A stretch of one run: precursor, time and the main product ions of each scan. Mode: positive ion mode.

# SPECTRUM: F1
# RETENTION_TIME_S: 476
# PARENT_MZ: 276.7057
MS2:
220.0882 Th, 100;
150.1293 Th, 66;
192.0934 Th, 40;
185.1648 Th, 35;
114.0898 Th, 28;
205.1005 Th, 24;
213.1597 Th, 23;
196.1330 Th, 18;
235.1119 Th, 14;
203.0853 Th, 11

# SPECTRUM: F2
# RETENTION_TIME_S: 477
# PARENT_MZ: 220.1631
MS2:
149.0239 Th, 100;
192.0925 Th, 39;
191.0850 Th, 35;
105.0683 Th, 22;
122.0962 Th, 22;
128.0595 Th, 13;
135.0437 Th, 11;
146.0575 Th, 11;
182.1194 Th, 10;
95.0494 Th, 10

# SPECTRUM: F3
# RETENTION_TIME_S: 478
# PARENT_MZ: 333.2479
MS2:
326.2437 Th, 100;
220.1676 Th, 65;
150.1289 Th, 30;
196.1330 Th, 26;
235.1805 Th, 25;
213.1596 Th, 23;
276.7097 Th, 18;
185.1643 Th, 17;
327.2472 Th, 13;
114.0905 Th, 11

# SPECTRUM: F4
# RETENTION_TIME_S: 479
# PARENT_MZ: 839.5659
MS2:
326.2436 Th, 100;
439.3276 Th, 57;
552.4105 Th, 25;
196.1326 Th, 25;
327.2456 Th, 24;
213.1609 Th, 18;
665.4939 Th, 16;
440.3306 Th, 14;
553.4158 Th, 9;
142.0852 Th, 8

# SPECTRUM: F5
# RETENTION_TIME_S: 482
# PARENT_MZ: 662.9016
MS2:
342.2028 Th, 100;
329.1830 Th, 69;
455.2881 Th, 63;
312.2290 Th, 60;
225.1239 Th, 38;
243.1338 Th, 37;
187.1069 Th, 35;
425.3125 Th, 29;
343.2039 Th, 27;
314.2078 Th, 26

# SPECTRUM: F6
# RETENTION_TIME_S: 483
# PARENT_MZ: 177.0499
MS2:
149.0233 Th, 100;
100.0737 Th, 46;
101.0025 Th, 37;
128.0508 Th, 25;
128.0624 Th, 22;
118.0644 Th, 20;
132.0425 Th, 17;
102.9970 Th, 16;
150.0243 Th, 15;
121.0349 Th, 14

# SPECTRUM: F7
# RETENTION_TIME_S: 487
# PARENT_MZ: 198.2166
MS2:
154.0730 Th, 100;
169.1349 Th, 62;
98.0591 Th, 45;
124.1098 Th, 30;
141.1345 Th, 27;
100.0751 Th, 20;
113.9612 Th, 18;
138.9992 Th, 17;
107.0088 Th, 16;
109.0840 Th, 16

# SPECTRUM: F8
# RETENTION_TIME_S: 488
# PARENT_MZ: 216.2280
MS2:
191.0858 Th, 100;
115.0529 Th, 34;
192.0911 Th, 26;
202.0757 Th, 26;
189.0696 Th, 22;
190.0763 Th, 21;
167.1532 Th, 20;
165.0684 Th, 17;
134.9526 Th, 16;
198.2209 Th, 14

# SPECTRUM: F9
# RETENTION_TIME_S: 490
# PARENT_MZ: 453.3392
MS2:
100.1108 Th, 100;
340.2588 Th, 62;
210.1490 Th, 54;
196.1325 Th, 33;
453.3437 Th, 31;
227.1759 Th, 20;
185.1648 Th, 15;
213.1586 Th, 13;
199.1806 Th, 13;
341.2620 Th, 13

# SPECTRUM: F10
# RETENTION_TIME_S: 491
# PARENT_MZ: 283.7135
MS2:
220.0882 Th, 100;
192.0939 Th, 36;
100.1110 Th, 26;
221.0926 Th, 17;
205.1013 Th, 16;
157.1372 Th, 16;
203.0857 Th, 15;
235.1121 Th, 13;
114.0906 Th, 7;
227.1746 Th, 7

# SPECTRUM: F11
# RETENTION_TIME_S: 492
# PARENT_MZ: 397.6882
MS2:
397.6927 Th, 100;
355.7554 Th, 46;
196.1335 Th, 44;
355.2524 Th, 44;
340.2594 Th, 43;
129.1024 Th, 33;
363.2361 Th, 29;
341.1516 Th, 27;
213.1622 Th, 26;
227.1742 Th, 23

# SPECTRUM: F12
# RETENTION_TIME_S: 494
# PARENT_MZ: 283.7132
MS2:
220.0883 Th, 100;
248.1064 Th, 48;
100.1109 Th, 46;
192.0930 Th, 29;
220.1101 Th, 19;
221.0921 Th, 19;
189.0782 Th, 17;
205.0998 Th, 17;
203.0857 Th, 14;
174.0554 Th, 13

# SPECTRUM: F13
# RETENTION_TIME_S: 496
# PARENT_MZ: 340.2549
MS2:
100.1109 Th, 100;
326.2436 Th, 28;
114.0903 Th, 27;
185.1644 Th, 24;
150.1291 Th, 19;
196.1328 Th, 15;
213.1600 Th, 14;
105.0690 Th, 12;
210.1485 Th, 10;
340.2588 Th, 7

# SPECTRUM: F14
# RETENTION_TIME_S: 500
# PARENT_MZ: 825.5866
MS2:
326.2438 Th, 100;
439.3276 Th, 50;
552.4120 Th, 23;
327.2468 Th, 17;
196.1332 Th, 17;
213.1593 Th, 12;
440.3311 Th, 12;
665.4947 Th, 7;
553.4142 Th, 7;
185.1644 Th, 5

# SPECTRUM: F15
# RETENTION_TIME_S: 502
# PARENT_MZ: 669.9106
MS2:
326.2435 Th, 100;
439.3275 Th, 38;
370.2338 Th, 18;
552.4133 Th, 17;
327.2476 Th, 13;
329.1810 Th, 12;
469.3014 Th, 10;
440.3291 Th, 9;
253.1548 Th, 9;
342.2404 Th, 8

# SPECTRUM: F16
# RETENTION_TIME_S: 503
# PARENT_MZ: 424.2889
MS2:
142.0858 Th, 100;
171.1493 Th, 97;
114.0909 Th, 76;
312.2283 Th, 62;
213.1590 Th, 59;
140.0701 Th, 59;
196.1334 Th, 48;
269.7001 Th, 35;
235.1799 Th, 34;
199.1439 Th, 32

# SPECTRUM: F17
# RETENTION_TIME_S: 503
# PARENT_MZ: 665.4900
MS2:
370.2339 Th, 100;
329.1819 Th, 89;
253.1547 Th, 77;
187.1077 Th, 67;
129.1016 Th, 51;
442.2672 Th, 42;
469.3016 Th, 39;
271.1657 Th, 26;
356.2147 Th, 26;
258.1437 Th, 25

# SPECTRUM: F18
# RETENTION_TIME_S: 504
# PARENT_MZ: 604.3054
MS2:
285.1244 Th, 100;
159.0919 Th, 89;
273.1602 Th, 70;
604.3101 Th, 58;
302.1501 Th, 54;
116.0698 Th, 41;
301.1558 Th, 41;
286.1263 Th, 30;
170.0611 Th, 25;
205.0972 Th, 21

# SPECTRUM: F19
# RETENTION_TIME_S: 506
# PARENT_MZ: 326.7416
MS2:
114.0899 Th, 100;
130.0644 Th, 72;
129.1013 Th, 67;
152.9481 Th, 52;
109.1005 Th, 37;
95.0843 Th, 31;
134.9785 Th, 28;
142.0867 Th, 28;
130.1050 Th, 28;
193.1336 Th, 23

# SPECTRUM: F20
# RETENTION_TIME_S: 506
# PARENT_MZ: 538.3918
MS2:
129.1011 Th, 100;
276.7101 Th, 72;
326.2423 Th, 70;
142.0854 Th, 66;
333.7552 Th, 56;
114.0900 Th, 55;
220.1672 Th, 46;
109.1007 Th, 45;
101.0014 Th, 41;
213.1592 Th, 39

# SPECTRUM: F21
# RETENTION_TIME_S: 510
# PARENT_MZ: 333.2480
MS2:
220.1682 Th, 100;
326.2446 Th, 89;
317.0750 Th, 48;
276.7094 Th, 45;
150.1293 Th, 39;
213.1596 Th, 36;
196.1331 Th, 34;
142.0860 Th, 31;
114.0904 Th, 30;
185.1649 Th, 21

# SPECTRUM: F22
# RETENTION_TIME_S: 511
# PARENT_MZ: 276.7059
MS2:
220.0889 Th, 100;
192.0936 Th, 35;
235.1112 Th, 22;
203.0856 Th, 19;
205.1004 Th, 12;
150.1288 Th, 11;
185.1653 Th, 9;
230.1169 Th, 7;
114.0896 Th, 7;
213.1602 Th, 5

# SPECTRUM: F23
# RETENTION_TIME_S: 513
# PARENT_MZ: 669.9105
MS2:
469.3021 Th, 100;
329.1821 Th, 84;
370.2341 Th, 80;
356.2180 Th, 55;
326.2441 Th, 50;
187.1080 Th, 37;
442.2665 Th, 31;
470.3038 Th, 30;
129.1019 Th, 25;
342.2398 Th, 25

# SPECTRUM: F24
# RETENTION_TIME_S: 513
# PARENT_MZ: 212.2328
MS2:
98.0587 Th, 100;
95.0833 Th, 28;
138.1264 Th, 27;
109.0744 Th, 23;
153.8922 Th, 18;
183.1494 Th, 18;
127.0859 Th, 18;
114.0925 Th, 16;
168.0922 Th, 16;
126.0297 Th, 15

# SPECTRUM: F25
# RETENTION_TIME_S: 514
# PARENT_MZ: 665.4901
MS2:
329.1820 Th, 100;
187.1076 Th, 95;
370.2348 Th, 87;
469.3018 Th, 77;
129.1012 Th, 74;
356.2202 Th, 66;
239.1391 Th, 47;
442.2673 Th, 41;
342.2391 Th, 40;
328.2245 Th, 38

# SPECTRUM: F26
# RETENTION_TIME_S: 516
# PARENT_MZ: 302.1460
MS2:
283.0905 Th, 100;
240.0353 Th, 61;
253.0430 Th, 33;
254.0497 Th, 31;
284.0911 Th, 18;
241.0408 Th, 12;
227.0298 Th, 7;
172.0220 Th, 6;
242.0345 Th, 5;
285.0908 Th, 4

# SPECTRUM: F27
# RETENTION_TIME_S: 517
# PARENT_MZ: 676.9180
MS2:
384.2492 Th, 100;
370.2338 Th, 96;
483.3173 Th, 94;
329.1820 Th, 92;
326.2439 Th, 80;
187.1078 Th, 66;
267.1706 Th, 45;
253.1547 Th, 43;
271.1650 Th, 34;
442.2670 Th, 33

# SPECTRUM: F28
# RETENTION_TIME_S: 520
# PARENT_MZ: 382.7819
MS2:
326.2449 Th, 100;
129.1019 Th, 35;
213.1606 Th, 34;
220.1693 Th, 32;
303.0996 Th, 30;
327.2442 Th, 28;
276.7100 Th, 28;
130.0641 Th, 26;
142.0847 Th, 24;
136.9743 Th, 23

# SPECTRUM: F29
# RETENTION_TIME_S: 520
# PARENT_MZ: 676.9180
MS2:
326.2438 Th, 100;
329.1820 Th, 77;
483.3167 Th, 68;
370.2345 Th, 61;
384.2498 Th, 61;
187.1077 Th, 40;
267.1710 Th, 38;
439.3286 Th, 37;
253.1557 Th, 32;
442.2655 Th, 22

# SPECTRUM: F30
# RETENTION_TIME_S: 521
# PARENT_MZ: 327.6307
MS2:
130.0649 Th, 100;
129.1031 Th, 23;
103.0526 Th, 19;
213.0462 Th, 18;
98.9844 Th, 15;
118.9833 Th, 14;
134.9769 Th, 11;
185.1635 Th, 11;
154.0159 Th, 10;
131.0713 Th, 10

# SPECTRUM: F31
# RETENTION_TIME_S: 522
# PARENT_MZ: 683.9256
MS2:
326.2433 Th, 100;
340.2593 Th, 66;
267.1717 Th, 61;
370.2353 Th, 58;
483.3193 Th, 58;
453.3438 Th, 56;
201.1231 Th, 56;
343.1987 Th, 50;
253.1538 Th, 47;
187.1086 Th, 39

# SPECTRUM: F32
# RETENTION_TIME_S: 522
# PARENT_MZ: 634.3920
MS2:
541.2423 Th, 100;
355.1628 Th, 62;
300.1342 Th, 51;
258.1448 Th, 39;
495.2367 Th, 32;
370.2338 Th, 31;
542.2446 Th, 30;
371.2314 Th, 23;
287.1753 Th, 23;
342.2412 Th, 22

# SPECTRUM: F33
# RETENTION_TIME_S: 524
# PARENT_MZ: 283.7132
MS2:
220.0881 Th, 100;
192.0936 Th, 25;
205.1010 Th, 21;
221.0921 Th, 20;
235.1113 Th, 10;
203.0849 Th, 10;
204.0903 Th, 6;
193.0957 Th, 5;
191.0864 Th, 5;
100.1106 Th, 4

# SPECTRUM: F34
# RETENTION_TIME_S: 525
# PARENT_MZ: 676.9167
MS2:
370.2336 Th, 100;
483.3177 Th, 63;
329.1823 Th, 59;
342.2388 Th, 31;
187.1079 Th, 28;
253.1546 Th, 23;
442.2666 Th, 21;
129.1015 Th, 20;
484.3197 Th, 19;
371.2372 Th, 18

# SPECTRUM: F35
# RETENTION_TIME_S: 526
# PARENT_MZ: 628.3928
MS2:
232.1293 Th, 100;
370.2333 Th, 97;
253.1548 Th, 79;
196.1330 Th, 59;
345.2123 Th, 51;
298.1757 Th, 46;
129.1022 Th, 42;
342.2394 Th, 39;
483.3174 Th, 34;
161.0915 Th, 30

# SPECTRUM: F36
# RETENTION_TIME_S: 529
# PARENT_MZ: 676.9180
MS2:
370.2339 Th, 100;
329.1823 Th, 67;
483.3176 Th, 66;
187.1079 Th, 35;
342.2388 Th, 34;
442.2662 Th, 25;
253.1544 Th, 23;
484.3208 Th, 23;
129.1018 Th, 20;
596.4009 Th, 20

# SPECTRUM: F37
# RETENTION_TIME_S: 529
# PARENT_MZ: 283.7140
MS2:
220.0888 Th, 100;
192.0935 Th, 31;
221.0911 Th, 19;
205.1006 Th, 15;
203.0851 Th, 12;
235.1114 Th, 12;
204.0921 Th, 7;
191.0838 Th, 5;
193.0984 Th, 5

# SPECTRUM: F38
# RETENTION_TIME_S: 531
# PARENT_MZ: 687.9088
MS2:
370.2339 Th, 100;
483.3163 Th, 74;
343.1976 Th, 58;
201.1237 Th, 36;
687.9117 Th, 35;
187.1081 Th, 34;
342.2390 Th, 29;
214.1442 Th, 25;
384.2496 Th, 25;
253.1540 Th, 22

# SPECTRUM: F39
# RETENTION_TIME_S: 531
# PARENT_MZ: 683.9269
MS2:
370.2341 Th, 100;
483.3182 Th, 77;
343.1982 Th, 70;
384.2496 Th, 54;
201.1234 Th, 43;
267.1710 Th, 42;
329.1830 Th, 36;
187.1074 Th, 34;
342.2396 Th, 34;
285.1824 Th, 28

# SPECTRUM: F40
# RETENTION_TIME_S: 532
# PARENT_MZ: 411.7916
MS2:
119.0848 Th, 100;
411.7957 Th, 78;
326.2444 Th, 72;
287.6994 Th, 62;
351.2515 Th, 47;
185.1653 Th, 24;
213.1624 Th, 24;
129.1012 Th, 21;
271.1786 Th, 19;
196.1321 Th, 16

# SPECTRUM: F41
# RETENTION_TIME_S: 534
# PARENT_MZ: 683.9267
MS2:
384.2494 Th, 100;
497.3329 Th, 73;
267.1706 Th, 72;
329.1824 Th, 67;
285.1812 Th, 43;
187.1078 Th, 41;
356.2540 Th, 31;
442.2658 Th, 27;
385.2515 Th, 25;
498.3369 Th, 20

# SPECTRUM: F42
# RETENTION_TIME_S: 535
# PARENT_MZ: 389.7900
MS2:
220.1681 Th, 100;
326.2435 Th, 93;
142.0866 Th, 78;
149.0230 Th, 78;
276.7077 Th, 69;
333.2533 Th, 62;
230.9587 Th, 53;
185.1665 Th, 52;
136.9737 Th, 50;
214.9891 Th, 50

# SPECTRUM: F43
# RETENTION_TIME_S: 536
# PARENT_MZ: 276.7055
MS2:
220.0886 Th, 100;
192.0932 Th, 80;
191.0854 Th, 54;
203.0854 Th, 22;
202.0782 Th, 19;
205.1011 Th, 14;
204.0925 Th, 10;
129.1015 Th, 8;
235.1131 Th, 7;
155.0607 Th, 6

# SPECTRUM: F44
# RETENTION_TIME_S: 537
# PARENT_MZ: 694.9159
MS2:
384.2499 Th, 100;
497.3337 Th, 62;
267.1708 Th, 60;
694.9203 Th, 45;
201.1232 Th, 42;
187.1080 Th, 40;
343.1971 Th, 34;
285.1803 Th, 29;
356.2528 Th, 29;
385.2521 Th, 26

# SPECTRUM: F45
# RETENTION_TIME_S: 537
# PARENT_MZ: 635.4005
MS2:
267.1706 Th, 100;
287.1747 Th, 74;
196.1322 Th, 71;
334.3005 Th, 68;
174.0574 Th, 56;
258.1452 Th, 56;
384.2489 Th, 54;
271.1647 Th, 50;
541.2435 Th, 47;
288.1769 Th, 44

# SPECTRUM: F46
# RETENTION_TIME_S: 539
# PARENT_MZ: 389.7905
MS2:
276.7089 Th, 100;
326.2444 Th, 92;
387.3105 Th, 64;
129.1008 Th, 58;
220.1663 Th, 58;
136.9736 Th, 57;
213.1588 Th, 47;
149.0231 Th, 44;
333.2517 Th, 43;
378.8027 Th, 41

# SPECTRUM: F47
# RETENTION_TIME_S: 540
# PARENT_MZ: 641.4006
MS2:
370.2336 Th, 100;
258.1443 Th, 84;
483.3174 Th, 69;
371.2317 Th, 46;
342.2418 Th, 36;
253.1548 Th, 24;
129.1030 Th, 23;
484.3152 Th, 23;
638.2965 Th, 23;
214.1434 Th, 18

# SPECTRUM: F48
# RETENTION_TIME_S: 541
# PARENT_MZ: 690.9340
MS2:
437.1933 Th, 100;
201.1233 Th, 88;
340.2608 Th, 74;
384.2501 Th, 64;
326.2439 Th, 60;
370.2352 Th, 57;
497.3323 Th, 45;
453.3447 Th, 43;
285.1822 Th, 39;
483.3160 Th, 39

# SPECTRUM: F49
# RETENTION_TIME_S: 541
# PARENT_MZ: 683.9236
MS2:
370.2336 Th, 100;
343.1974 Th, 64;
483.3170 Th, 62;
342.2377 Th, 40;
201.1233 Th, 37;
456.2827 Th, 25;
129.1013 Th, 23;
371.2357 Th, 19;
253.1552 Th, 19;
484.3188 Th, 19

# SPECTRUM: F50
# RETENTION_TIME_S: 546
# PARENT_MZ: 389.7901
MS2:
276.7104 Th, 100;
220.1672 Th, 67;
142.0861 Th, 57;
333.2539 Th, 54;
326.2447 Th, 41;
196.1358 Th, 25;
277.2124 Th, 24;
129.1018 Th, 24;
389.7921 Th, 24;
327.2456 Th, 21

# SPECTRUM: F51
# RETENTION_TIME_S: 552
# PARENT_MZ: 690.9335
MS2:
384.2499 Th, 100;
267.1714 Th, 95;
201.1239 Th, 82;
285.1805 Th, 59;
343.1980 Th, 56;
497.3340 Th, 39;
196.1330 Th, 27;
215.1385 Th, 23;
268.1736 Th, 22;
298.1761 Th, 21

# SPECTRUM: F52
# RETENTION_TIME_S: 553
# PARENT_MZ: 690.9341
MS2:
384.2496 Th, 100;
343.1971 Th, 63;
267.1692 Th, 61;
497.3334 Th, 57;
285.1807 Th, 43;
201.1229 Th, 40;
385.2523 Th, 27;
610.4136 Th, 27;
356.2538 Th, 22;
456.2823 Th, 21

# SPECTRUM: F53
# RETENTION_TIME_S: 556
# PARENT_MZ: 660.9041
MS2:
370.2338 Th, 100;
469.3024 Th, 71;
342.2376 Th, 43;
129.1015 Th, 41;
253.1552 Th, 39;
554.3419 Th, 25;
371.2375 Th, 22;
214.1433 Th, 21;
186.1487 Th, 20;
356.2171 Th, 19

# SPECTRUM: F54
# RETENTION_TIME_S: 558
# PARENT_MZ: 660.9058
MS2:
370.2341 Th, 100;
469.3016 Th, 98;
356.2189 Th, 63;
342.2391 Th, 50;
129.1013 Th, 46;
253.1544 Th, 45;
554.3430 Th, 33;
328.2229 Th, 30;
470.3051 Th, 29;
214.1435 Th, 28

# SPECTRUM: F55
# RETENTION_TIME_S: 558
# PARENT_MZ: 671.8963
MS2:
671.8982 Th, 100;
326.2442 Th, 90;
356.2188 Th, 42;
469.3009 Th, 38;
370.2353 Th, 34;
439.3264 Th, 26;
565.3332 Th, 21;
328.2223 Th, 19;
129.1020 Th, 19;
214.1451 Th, 19

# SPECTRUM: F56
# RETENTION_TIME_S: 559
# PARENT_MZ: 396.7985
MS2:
326.2425 Th, 100;
220.1668 Th, 77;
340.2610 Th, 53;
100.1115 Th, 49;
296.7259 Th, 49;
109.1002 Th, 44;
340.7678 Th, 44;
227.1760 Th, 41;
283.7173 Th, 38;
395.2364 Th, 32

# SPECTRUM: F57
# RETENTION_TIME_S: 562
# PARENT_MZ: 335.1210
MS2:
179.9651 Th, 100;
147.1117 Th, 96;
123.1201 Th, 42;
130.0853 Th, 38;
213.1565 Th, 38;
232.0824 Th, 38;
175.0333 Th, 36;
133.9595 Th, 34;
134.9767 Th, 34;
185.1664 Th, 29

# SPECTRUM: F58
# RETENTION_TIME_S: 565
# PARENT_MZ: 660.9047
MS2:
370.2338 Th, 100;
469.3019 Th, 74;
253.1546 Th, 41;
342.2384 Th, 38;
129.1012 Th, 32;
214.1440 Th, 32;
554.3438 Th, 24;
371.2358 Th, 24;
186.1489 Th, 18;
470.3048 Th, 17

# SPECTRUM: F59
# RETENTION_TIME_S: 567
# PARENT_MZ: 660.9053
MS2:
370.2342 Th, 100;
469.3025 Th, 96;
356.2184 Th, 76;
129.1016 Th, 43;
342.2386 Th, 40;
554.3432 Th, 36;
328.2226 Th, 29;
253.1548 Th, 27;
214.1425 Th, 22;
554.8414 Th, 20

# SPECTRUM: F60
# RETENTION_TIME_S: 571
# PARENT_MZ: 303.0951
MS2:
221.0916 Th, 100;
220.0872 Th, 39;
193.0954 Th, 38;
303.0981 Th, 29;
191.0841 Th, 29;
204.0896 Th, 27;
192.0928 Th, 25;
203.0823 Th, 25;
205.1015 Th, 17;
243.0778 Th, 17

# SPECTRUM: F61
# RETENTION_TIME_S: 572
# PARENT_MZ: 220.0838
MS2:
191.0853 Th, 100;
192.0915 Th, 32;
189.0699 Th, 17;
190.0770 Th, 13;
165.0697 Th, 11;
193.0962 Th, 4

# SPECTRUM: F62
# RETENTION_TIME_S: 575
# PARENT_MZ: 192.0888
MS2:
192.0922 Th, 100;
189.0700 Th, 96;
190.0766 Th, 53;
165.0700 Th, 48;
166.0730 Th, 8;
115.0530 Th, 8;
152.0620 Th, 4

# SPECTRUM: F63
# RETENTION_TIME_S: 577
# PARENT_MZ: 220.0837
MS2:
191.0854 Th, 100;
192.0915 Th, 32;
189.0699 Th, 14;
190.0775 Th, 13;
165.0702 Th, 10;
193.0963 Th, 5

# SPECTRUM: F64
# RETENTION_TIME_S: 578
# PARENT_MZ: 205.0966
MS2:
203.0849 Th, 100;
202.0780 Th, 82;
205.1000 Th, 68;
155.0602 Th, 58;
190.0770 Th, 55;
127.0535 Th, 45;
189.0699 Th, 33;
178.0776 Th, 22;
165.0698 Th, 20;
128.0609 Th, 19

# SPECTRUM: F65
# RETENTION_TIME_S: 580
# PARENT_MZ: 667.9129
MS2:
370.2340 Th, 100;
483.3174 Th, 44;
253.1553 Th, 36;
342.2380 Th, 35;
129.1019 Th, 26;
326.2432 Th, 24;
561.3494 Th, 23;
271.1656 Th, 21;
214.1440 Th, 20;
371.2365 Th, 19

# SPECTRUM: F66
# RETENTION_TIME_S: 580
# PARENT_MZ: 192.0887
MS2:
189.0701 Th, 100;
192.0912 Th, 96;
165.0706 Th, 35;
190.0768 Th, 27;
107.0469 Th, 26;
169.1338 Th, 12;
135.0458 Th, 10;
134.0626 Th, 10;
178.0785 Th, 10;
98.0577 Th, 9

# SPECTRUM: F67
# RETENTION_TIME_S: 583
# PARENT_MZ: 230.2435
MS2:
202.0777 Th, 100;
191.0856 Th, 43;
203.0841 Th, 42;
192.0938 Th, 38;
204.0927 Th, 31;
142.0409 Th, 25;
125.0713 Th, 25;
113.9613 Th, 19;
181.0970 Th, 17;
126.9661 Th, 16

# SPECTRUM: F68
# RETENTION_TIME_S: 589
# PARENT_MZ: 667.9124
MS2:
370.2336 Th, 100;
483.3170 Th, 52;
342.2383 Th, 38;
253.1546 Th, 29;
214.1438 Th, 28;
561.3497 Th, 27;
129.1012 Th, 25;
371.2360 Th, 20;
484.3204 Th, 16;
271.1653 Th, 14

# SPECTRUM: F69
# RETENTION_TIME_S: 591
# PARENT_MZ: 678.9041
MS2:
370.2322 Th, 100;
483.3174 Th, 62;
678.9097 Th, 61;
253.1548 Th, 44;
214.1437 Th, 42;
129.1017 Th, 39;
568.3575 Th, 29;
342.2388 Th, 26;
271.1668 Th, 23;
340.2592 Th, 23

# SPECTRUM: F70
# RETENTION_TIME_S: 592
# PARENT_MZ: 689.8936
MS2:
689.9022 Th, 100;
686.8915 Th, 86;
687.3929 Th, 82;
687.8936 Th, 38;
370.2337 Th, 30;
686.4236 Th, 23;
437.1927 Th, 21;
685.9149 Th, 17;
326.2419 Th, 14;
340.2587 Th, 13

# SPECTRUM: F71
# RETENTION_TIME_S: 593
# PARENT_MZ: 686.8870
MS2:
686.8931 Th, 100;
370.2344 Th, 28;
483.3149 Th, 25;
267.1708 Th, 20;
326.2416 Th, 18;
342.2383 Th, 18;
129.1005 Th, 17;
579.3444 Th, 16;
175.0336 Th, 16;
384.2454 Th, 15

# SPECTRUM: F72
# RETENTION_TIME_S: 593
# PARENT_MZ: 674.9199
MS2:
370.2344 Th, 100;
326.2428 Th, 82;
196.1326 Th, 81;
129.1017 Th, 63;
253.1555 Th, 61;
186.1486 Th, 60;
267.1707 Th, 53;
342.2385 Th, 51;
214.1434 Th, 48;
439.3275 Th, 39

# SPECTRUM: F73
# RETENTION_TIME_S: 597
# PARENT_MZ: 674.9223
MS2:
267.1705 Th, 100;
384.2503 Th, 52;
196.1333 Th, 52;
285.1805 Th, 45;
326.2436 Th, 42;
214.1443 Th, 30;
253.1530 Th, 28;
356.2564 Th, 25;
370.2338 Th, 23;
186.1489 Th, 20

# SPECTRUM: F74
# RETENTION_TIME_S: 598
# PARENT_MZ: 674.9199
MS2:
384.2492 Th, 100;
267.1711 Th, 80;
285.1806 Th, 48;
497.3320 Th, 43;
356.2534 Th, 36;
326.2436 Th, 36;
370.2343 Th, 26;
214.1435 Th, 25;
196.1324 Th, 19;
568.3622 Th, 18

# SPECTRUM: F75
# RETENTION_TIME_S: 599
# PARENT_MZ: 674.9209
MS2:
267.1702 Th, 100;
384.2499 Th, 96;
285.1817 Th, 55;
497.3323 Th, 51;
326.2444 Th, 29;
356.2543 Th, 29;
385.2520 Th, 26;
214.1429 Th, 24;
568.3583 Th, 24;
370.2330 Th, 22

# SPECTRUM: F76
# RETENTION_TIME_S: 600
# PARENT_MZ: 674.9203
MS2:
267.1707 Th, 100;
196.1328 Th, 51;
384.2487 Th, 49;
285.1806 Th, 39;
326.2438 Th, 32;
253.1549 Th, 23;
143.1183 Th, 22;
214.1446 Th, 17;
186.1480 Th, 17;
370.2336 Th, 16

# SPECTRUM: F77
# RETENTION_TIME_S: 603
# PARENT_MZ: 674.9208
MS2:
384.2492 Th, 100;
267.1707 Th, 86;
497.3329 Th, 61;
285.1804 Th, 52;
356.2536 Th, 36;
370.2336 Th, 31;
568.3565 Th, 29;
326.2439 Th, 29;
214.1434 Th, 27;
385.2519 Th, 21

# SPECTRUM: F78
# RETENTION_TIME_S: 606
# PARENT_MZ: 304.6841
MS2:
296.7009 Th, 100;
105.0681 Th, 68;
103.0054 Th, 61;
287.6932 Th, 52;
244.1569 Th, 50;
134.9579 Th, 47;
246.1595 Th, 43;
265.1857 Th, 39;
152.0484 Th, 35;
250.1487 Th, 33

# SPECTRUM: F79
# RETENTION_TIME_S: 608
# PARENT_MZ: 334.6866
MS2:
304.6873 Th, 100;
129.1021 Th, 41;
322.3069 Th, 34;
305.1893 Th, 31;
130.0853 Th, 18;
295.6827 Th, 15;
324.1765 Th, 14;
203.1132 Th, 14;
244.1268 Th, 14;
175.0331 Th, 14

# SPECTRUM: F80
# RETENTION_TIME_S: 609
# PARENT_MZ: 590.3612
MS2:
261.1601 Th, 100;
233.1645 Th, 75;
120.0800 Th, 68;
213.1599 Th, 65;
185.1650 Th, 48;
374.2434 Th, 45;
227.1749 Th, 44;
199.1804 Th, 40;
262.1629 Th, 38;
326.2449 Th, 34

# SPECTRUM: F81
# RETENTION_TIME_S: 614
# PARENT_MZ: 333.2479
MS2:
321.6798 Th, 100;
312.6763 Th, 68;
132.1015 Th, 46;
95.0837 Th, 45;
330.6854 Th, 34;
303.6698 Th, 32;
147.1110 Th, 29;
322.1848 Th, 27;
119.0855 Th, 27;
109.1003 Th, 24

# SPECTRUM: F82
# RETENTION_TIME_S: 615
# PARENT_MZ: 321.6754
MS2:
132.1012 Th, 100;
97.0634 Th, 33;
319.3098 Th, 28;
129.1020 Th, 25;
109.0992 Th, 23;
121.0976 Th, 21;
97.1029 Th, 18;
270.2282 Th, 15;
264.1265 Th, 13;
115.0533 Th, 13

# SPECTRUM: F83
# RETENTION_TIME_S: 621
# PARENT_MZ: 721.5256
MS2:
378.2617 Th, 100;
366.2613 Th, 73;
379.2640 Th, 22;
367.2625 Th, 15;
441.2948 Th, 10;
306.2392 Th, 4

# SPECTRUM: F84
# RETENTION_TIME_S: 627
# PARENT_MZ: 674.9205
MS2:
267.1703 Th, 100;
384.2499 Th, 58;
196.1328 Th, 38;
285.1809 Th, 38;
356.2533 Th, 22;
143.1174 Th, 20;
268.1740 Th, 17;
329.1830 Th, 17;
187.1084 Th, 16;
214.1435 Th, 15

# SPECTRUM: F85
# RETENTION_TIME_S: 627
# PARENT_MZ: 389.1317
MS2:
288.0753 Th, 100;
259.0731 Th, 58;
389.1355 Th, 57;
149.0231 Th, 44;
277.0541 Th, 43;
219.0794 Th, 38;
305.0479 Th, 37;
220.0844 Th, 28;
136.9740 Th, 28;
261.0575 Th, 27

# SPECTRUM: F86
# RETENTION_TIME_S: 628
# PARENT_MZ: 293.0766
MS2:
191.0838 Th, 100;
115.0536 Th, 82;
203.0855 Th, 64;
202.0773 Th, 44;
192.0886 Th, 39;
105.0334 Th, 30;
193.0996 Th, 22;
165.0720 Th, 20;
118.9984 Th, 17;
252.2738 Th, 17

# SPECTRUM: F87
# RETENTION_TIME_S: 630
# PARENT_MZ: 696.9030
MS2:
693.8995 Th, 100;
696.9081 Th, 95;
694.3997 Th, 74;
356.2782 Th, 36;
567.3423 Th, 24;
694.9039 Th, 18;
375.2523 Th, 14;
343.1303 Th, 10;
439.3318 Th, 9;
326.2454 Th, 9

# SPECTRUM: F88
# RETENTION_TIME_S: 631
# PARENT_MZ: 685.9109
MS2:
384.2490 Th, 100;
267.1706 Th, 70;
685.9131 Th, 47;
356.2551 Th, 44;
326.2433 Th, 42;
285.1809 Th, 41;
385.2553 Th, 36;
497.3339 Th, 28;
340.2579 Th, 21;
122.0784 Th, 18

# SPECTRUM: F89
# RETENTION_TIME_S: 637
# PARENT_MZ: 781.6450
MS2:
326.2438 Th, 100;
439.3281 Th, 42;
327.2463 Th, 21;
552.4108 Th, 16;
213.1597 Th, 15;
196.1328 Th, 13;
440.3322 Th, 12;
185.1657 Th, 5;
553.4136 Th, 5

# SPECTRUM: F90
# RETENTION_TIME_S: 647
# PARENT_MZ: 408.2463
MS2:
109.0754 Th, 100;
132.1011 Th, 80;
320.2531 Th, 65;
129.1023 Th, 60;
114.0913 Th, 50;
128.0689 Th, 48;
185.1630 Th, 47;
233.0791 Th, 47;
384.2445 Th, 45;
220.1570 Th, 39

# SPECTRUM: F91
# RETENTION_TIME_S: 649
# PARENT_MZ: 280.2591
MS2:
192.0934 Th, 100;
220.0882 Th, 90;
191.0860 Th, 57;
95.0844 Th, 55;
238.2524 Th, 49;
149.0229 Th, 31;
203.0858 Th, 29;
202.0778 Th, 26;
109.1004 Th, 22;
221.0922 Th, 20

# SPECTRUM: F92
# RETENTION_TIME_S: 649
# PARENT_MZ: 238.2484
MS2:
95.0843 Th, 100;
109.1002 Th, 42;
238.2520 Th, 19;
175.9833 Th, 12;
192.0932 Th, 12;
105.0682 Th, 12;
107.0475 Th, 11;
137.1276 Th, 11;
219.0824 Th, 11;
165.0566 Th, 10

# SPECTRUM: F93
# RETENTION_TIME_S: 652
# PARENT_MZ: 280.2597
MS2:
220.0881 Th, 100;
192.0929 Th, 94;
191.0858 Th, 54;
203.0844 Th, 32;
149.0226 Th, 30;
202.0776 Th, 21;
193.0977 Th, 18;
204.0919 Th, 15;
221.0910 Th, 15;
219.0807 Th, 15

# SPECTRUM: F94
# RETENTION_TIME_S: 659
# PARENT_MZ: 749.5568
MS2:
392.2769 Th, 100;
380.2765 Th, 67;
393.2806 Th, 22;
381.2801 Th, 14

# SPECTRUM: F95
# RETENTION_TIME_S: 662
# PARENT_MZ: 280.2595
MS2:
220.0881 Th, 100;
192.0929 Th, 88;
191.0853 Th, 53;
203.0850 Th, 33;
95.0849 Th, 18;
204.0922 Th, 18;
202.0775 Th, 17;
221.0908 Th, 15;
205.0999 Th, 12;
109.1001 Th, 10

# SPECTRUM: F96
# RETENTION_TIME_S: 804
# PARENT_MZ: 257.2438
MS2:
167.0735 Th, 100;
103.0740 Th, 30;
166.0648 Th, 27;
97.0645 Th, 21;
139.1113 Th, 14;
95.0857 Th, 12;
154.0649 Th, 11;
246.1355 Th, 10;
220.2217 Th, 9;
144.0805 Th, 8

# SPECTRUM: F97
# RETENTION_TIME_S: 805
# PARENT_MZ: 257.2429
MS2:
167.0732 Th, 100;
97.0646 Th, 30;
166.0644 Th, 29;
95.0847 Th, 24;
97.1031 Th, 18;
103.0748 Th, 13;
111.0795 Th, 12;
168.0781 Th, 11;
121.0974 Th, 11;
107.0844 Th, 10

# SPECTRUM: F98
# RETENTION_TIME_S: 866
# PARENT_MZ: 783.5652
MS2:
393.2971 Th, 100;
413.2660 Th, 55;
394.3008 Th, 23;
414.2693 Th, 14;
301.1413 Th, 4

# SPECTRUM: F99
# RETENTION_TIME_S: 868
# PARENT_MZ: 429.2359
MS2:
158.9648 Th, 100;
226.9519 Th, 63;
301.1398 Th, 22;
427.2440 Th, 20;
427.3077 Th, 16;
175.0365 Th, 15;
171.0044 Th, 13;
167.0018 Th, 11;
393.2952 Th, 10;
427.2137 Th, 10

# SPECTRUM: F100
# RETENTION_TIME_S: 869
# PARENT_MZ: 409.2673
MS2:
301.1414 Th, 100;
189.0159 Th, 44;
135.0022 Th, 19;
171.0045 Th, 18;
175.0315 Th, 18;
184.8894 Th, 14;
302.1432 Th, 13;
406.2478 Th, 8;
133.0889 Th, 6;
271.9979 Th, 6

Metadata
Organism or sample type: Photorhabdus or Xenorhabdus
Instrument: impact
Preparation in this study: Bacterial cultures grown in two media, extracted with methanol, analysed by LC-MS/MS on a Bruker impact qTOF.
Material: bacterial culture extract
Method: Bruker impact qTOF LC-MS/MS
Extract: methanol
Data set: PhotoXeno Thai screen
MassIVE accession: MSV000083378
